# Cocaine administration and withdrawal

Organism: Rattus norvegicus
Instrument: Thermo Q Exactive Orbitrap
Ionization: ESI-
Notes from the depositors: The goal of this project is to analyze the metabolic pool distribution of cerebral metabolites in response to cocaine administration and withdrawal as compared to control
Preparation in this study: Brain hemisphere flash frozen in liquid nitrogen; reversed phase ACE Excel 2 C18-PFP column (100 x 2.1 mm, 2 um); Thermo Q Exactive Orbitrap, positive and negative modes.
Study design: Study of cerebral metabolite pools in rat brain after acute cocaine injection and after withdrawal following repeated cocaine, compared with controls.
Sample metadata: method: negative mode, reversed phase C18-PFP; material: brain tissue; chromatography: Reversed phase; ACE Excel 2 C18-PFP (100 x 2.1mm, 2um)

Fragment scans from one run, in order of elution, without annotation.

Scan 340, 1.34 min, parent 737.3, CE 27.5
    545.3 → 3
    574.9 → 5
    596.4 → 19
    617.1 → 15
    626.1 → 18
    656.1 → 100
    656.8 → 7
    658.6 → 3
    665.1 → 2
    677.3 → 66
    698.2 → 68
    698.8 → 4
    707.1 → 62

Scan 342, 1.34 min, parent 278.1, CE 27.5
    101.0 → 8
    116.0 → 15
    158.0 → 7
    160.9 → 12
    188.0 → 100
    200.1 → 3
    218.0 → 13
    230.0 → 47
    259.9 → 12

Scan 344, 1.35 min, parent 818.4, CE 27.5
    485.2 → 6
    617.3 → 8
    626.1 → 3
    656.3 → 24
    677.3 → 26
    698.3 → 22
    707.1 → 12
    737.2 → 100
    738.0 → 4
    758.4 → 54
    779.2 → 86
    788.1 → 37

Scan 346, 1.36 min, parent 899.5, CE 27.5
    485.2 → 6
    647.3 → 6
    698.3 → 10
    707.4 → 6
    737.3 → 45
    758.6 → 26
    779.3 → 20
    788.1 → 12
    818.4 → 100
    839.4 → 58
    840.1 → 5
    860.3 → 84
    869.1 → 32
    869.8 → 9

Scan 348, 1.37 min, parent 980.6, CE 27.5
    485.1 → 6
    665.0 → 6
    728.3 → 9
    779.3 → 8
    788.3 → 7
    818.3 → 47
    839.3 → 27
    840.0 → 8
    860.3 → 21
    869.3 → 17
    899.3 → 100
    920.5 → 44
    941.3 → 73
    950.5 → 36

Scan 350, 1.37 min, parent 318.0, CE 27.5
    274.0 → 100

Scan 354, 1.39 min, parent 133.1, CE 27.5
    133.1 → 100

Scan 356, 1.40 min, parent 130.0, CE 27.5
    85.1 → 1
    111.1 → 1
    113.1 → 1
    128.1 → 1
    130.2 → 100

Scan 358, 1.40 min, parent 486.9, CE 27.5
    200.1 → 4
    243.0 → 100

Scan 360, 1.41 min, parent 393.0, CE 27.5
    184.1 → 15
    313.1 → 100
    314.2 → 7

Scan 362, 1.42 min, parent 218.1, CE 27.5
    87.9 → 100
    146.1 → 7

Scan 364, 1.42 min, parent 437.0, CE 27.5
    218.1 → 100

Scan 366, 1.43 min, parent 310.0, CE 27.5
    101.2 → 2
    148.0 → 13
    161.0 → 3
    190.0 → 2
    220.0 → 100
    250.1 → 5
    262.1 → 69
    274.0 → 3
    292.1 → 5

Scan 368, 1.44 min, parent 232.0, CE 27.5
    79.9 → 4
    80.9 → 4
    151.1 → 5
    152.0 → 100
    153.0 → 8

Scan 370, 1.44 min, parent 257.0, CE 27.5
    125.0 → 100

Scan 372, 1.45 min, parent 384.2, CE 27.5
    128.9 → 8
    134.0 → 4
    135.0 → 100
    136.0 → 6
    176.0 → 18
    188.0 → 28
    248.0 → 73
    249.0 → 4
    254.1 → 4
    283.0 → 5

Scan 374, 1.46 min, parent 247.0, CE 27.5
    117.9 → 100
    128.0 → 54

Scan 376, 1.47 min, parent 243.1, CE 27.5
    156.1 → 3
    180.0 → 6
    198.0 → 100
    199.1 → 3
    200.1 → 4
    201.0 → 15
    226.1 → 2

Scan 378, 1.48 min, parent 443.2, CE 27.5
    282.1 → 8
    326.1 → 83
    327.2 → 15
    339.2 → 11
    355.2 → 13
    357.2 → 25
    381.2 → 48
    382.2 → 12
    383.2 → 7
    399.2 → 66
    400.4 → 22
    401.2 → 100
    402.2 → 24
    425.1 → 27

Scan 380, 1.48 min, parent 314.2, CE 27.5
    152.0 → 100

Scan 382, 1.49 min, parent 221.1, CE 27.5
    177.0 → 5
    200.1 → 100
    201.1 → 3

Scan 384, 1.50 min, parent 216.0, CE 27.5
    79.9 → 13
    80.8 → 11
    95.8 → 3
    136.0 → 100
    137.0 → 10
    197.1 → 4
    216.1 → 10

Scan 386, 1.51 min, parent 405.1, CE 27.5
    152.2 → 24
    164.9 → 19
    166.6 → 20
    182.9 → 35
    207.2 → 31
    225.1 → 100
    290.0 → 48
    292.9 → 38
    303.2 → 22
    360.3 → 42
    361.4 → 57
    362.1 → 47
    386.3 → 79
    387.4 → 30

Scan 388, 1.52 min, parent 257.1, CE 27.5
    152.0 → 5
    167.0 → 100
    168.1 → 9
    209.0 → 4
    216.0 → 3
    242.1 → 3

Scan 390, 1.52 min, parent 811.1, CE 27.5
    405.1 → 100

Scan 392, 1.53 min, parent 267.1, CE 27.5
    135.0 → 100

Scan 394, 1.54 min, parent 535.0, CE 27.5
    267.2 → 100

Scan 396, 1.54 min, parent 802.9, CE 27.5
    267.1 → 60
    534.4 → 9
    535.0 → 100

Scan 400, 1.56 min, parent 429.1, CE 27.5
    134.9 → 100
    136.2 → 2

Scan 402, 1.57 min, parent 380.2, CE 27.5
    146.2 → 3
    263.1 → 6
    290.1 → 3
    308.2 → 100
    309.2 → 12
    362.2 → 20
    363.2 → 3

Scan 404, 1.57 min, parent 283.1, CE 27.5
    133.0 → 2
    150.2 → 100
    151.0 → 12

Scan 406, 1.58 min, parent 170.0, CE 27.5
    57.9 → 3
    67.0 → 15
    100.0 → 2
    108.1 → 2
    125.5 → 16
    126.1 → 49
    127.9 → 100
    141.9 → 11

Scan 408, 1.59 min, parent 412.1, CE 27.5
    128.0 → 8
    134.9 → 30
    283.0 → 100
    284.1 → 3

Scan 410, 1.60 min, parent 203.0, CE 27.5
    96.9 → 3
    121.0 → 5
    122.9 → 50
    124.0 → 4
    172.9 → 100
    174.0 → 6
    202.9 → 9

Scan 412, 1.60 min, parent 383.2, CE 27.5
    221.0 → 100
    222.1 → 11
    302.0 → 5

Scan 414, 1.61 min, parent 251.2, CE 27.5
    121.0 → 4
    135.0 → 100
    136.0 → 5
    161.0 → 6
    233.0 → 3

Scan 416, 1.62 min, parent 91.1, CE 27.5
    58.9 → 6
    70.9 → 13
    89.0 → 4
    90.9 → 100

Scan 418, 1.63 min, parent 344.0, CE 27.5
    190.0 → 31
    233.9 → 6
    258.1 → 4
    282.2 → 19
    285.2 → 5
    299.1 → 7
    300.2 → 100
    302.1 → 9
    326.0 → 8

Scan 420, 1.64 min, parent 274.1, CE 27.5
    173.1 → 11
    230.1 → 100

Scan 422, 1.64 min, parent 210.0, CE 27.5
    192.1 → 100

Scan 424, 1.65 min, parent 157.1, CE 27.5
    115.0 → 100
    116.0 → 2
    157.0 → 48

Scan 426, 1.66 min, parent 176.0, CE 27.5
    113.1 → 1
    115.1 → 1
    131.1 → 1
    146.9 → 1
    147.9 → 8
    149.0 → 1
    156.9 → 2
    176.0 → 100

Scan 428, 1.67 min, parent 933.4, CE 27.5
    743.3 → 6
    744.4 → 3
    761.4 → 3
    841.4 → 2
    897.4 → 4
    898.3 → 3
    915.3 → 100
    916.3 → 39

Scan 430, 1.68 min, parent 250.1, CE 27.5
    79.0 → 86
    126.0 → 8
    137.0 → 15
    148.9 → 6
    169.2 → 25
    170.0 → 14
    177.0 → 43
    177.9 → 7
    179.3 → 11
    180.1 → 100
    206.1 → 12
    227.6 → 18
    231.2 → 9
    232.2 → 31

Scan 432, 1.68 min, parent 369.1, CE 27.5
    169.0 → 13
    181.0 → 18
    199.0 → 66
    202.0 → 66
    211.0 → 11
    243.1 → 66
    249.1 → 22
    261.1 → 49
    271.1 → 23
    279.1 → 23
    289.1 → 5
    296.1 → 11
    309.1 → 7
    352.0 → 100

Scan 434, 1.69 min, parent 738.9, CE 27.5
    352.1 → 3
    369.2 → 100
    628.7 → 4

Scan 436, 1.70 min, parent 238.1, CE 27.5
    194.0 → 100
    195.1 → 4

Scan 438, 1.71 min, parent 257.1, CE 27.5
    100.0 → 7
    123.9 → 10
    124.9 → 100
    137.1 → 7
    139.1 → 6
    167.0 → 24
    194.1 → 11
    195.0 → 3
    196.1 → 26
    201.2 → 3
    214.0 → 26
    238.1 → 32
    239.4 → 7
    240.2 → 65

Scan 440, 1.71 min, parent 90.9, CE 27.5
    59.0 → 5
    70.9 → 8
    88.9 → 3
    91.0 → 100

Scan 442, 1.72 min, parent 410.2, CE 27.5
    229.1 → 4
    273.2 → 7
    290.1 → 100
    349.1 → 5
    375.1 → 3
    392.1 → 21
    393.1 → 84

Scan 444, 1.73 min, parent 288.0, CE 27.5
    208.0 → 100
    209.1 → 11

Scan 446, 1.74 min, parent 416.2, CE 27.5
    124.9 → 100
    126.0 → 5
    158.0 → 4
    176.0 → 7
    206.1 → 3
    217.9 → 4
    223.1 → 8
    230.0 → 30
    273.0 → 3
    290.0 → 25
    372.0 → 4
    373.1 → 32
    374.1 → 24
    399.1 → 10

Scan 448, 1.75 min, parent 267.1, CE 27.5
    194.1 → 8
    205.9 → 65
    206.9 → 4
    222.2 → 2
    223.0 → 15
    250.0 → 100
    251.1 → 7

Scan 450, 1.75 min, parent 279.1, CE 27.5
    144.0 → 5
    159.9 → 100
    235.0 → 5
    261.0 → 7

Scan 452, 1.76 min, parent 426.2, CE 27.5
    135.0 → 100
    136.0 → 5
    158.0 → 16
    176.0 → 7
    218.1 → 11
    230.1 → 20
    231.1 → 3
    283.0 → 3
    290.0 → 57
    291.2 → 8
    347.2 → 4
    382.3 → 2
    384.2 → 15
    408.2 → 2

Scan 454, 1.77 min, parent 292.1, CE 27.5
    101.1 → 5
    130.0 → 12
    161.0 → 6
    172.2 → 4
    201.9 → 100
    214.1 → 3
    232.1 → 11
    244.1 → 41
    274.0 → 7

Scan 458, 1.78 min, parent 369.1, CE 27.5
    169.1 → 7
    181.0 → 11
    199.1 → 38
    202.0 → 34
    211.0 → 7
    241.1 → 2
    243.0 → 32
    249.1 → 9
    261.1 → 23
    271.2 → 10
    279.1 → 11
    296.2 → 6
    309.1 → 3
    352.0 → 100

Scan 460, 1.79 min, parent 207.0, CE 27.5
    190.0 → 100

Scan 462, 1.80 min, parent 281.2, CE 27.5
    135.0 → 100
    136.0 → 6
    190.9 → 7
    201.0 → 4
    219.1 → 2
    249.1 → 4
    263.1 → 7

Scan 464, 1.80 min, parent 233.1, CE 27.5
    80.9 → 3
    153.0 → 100
    154.0 → 4
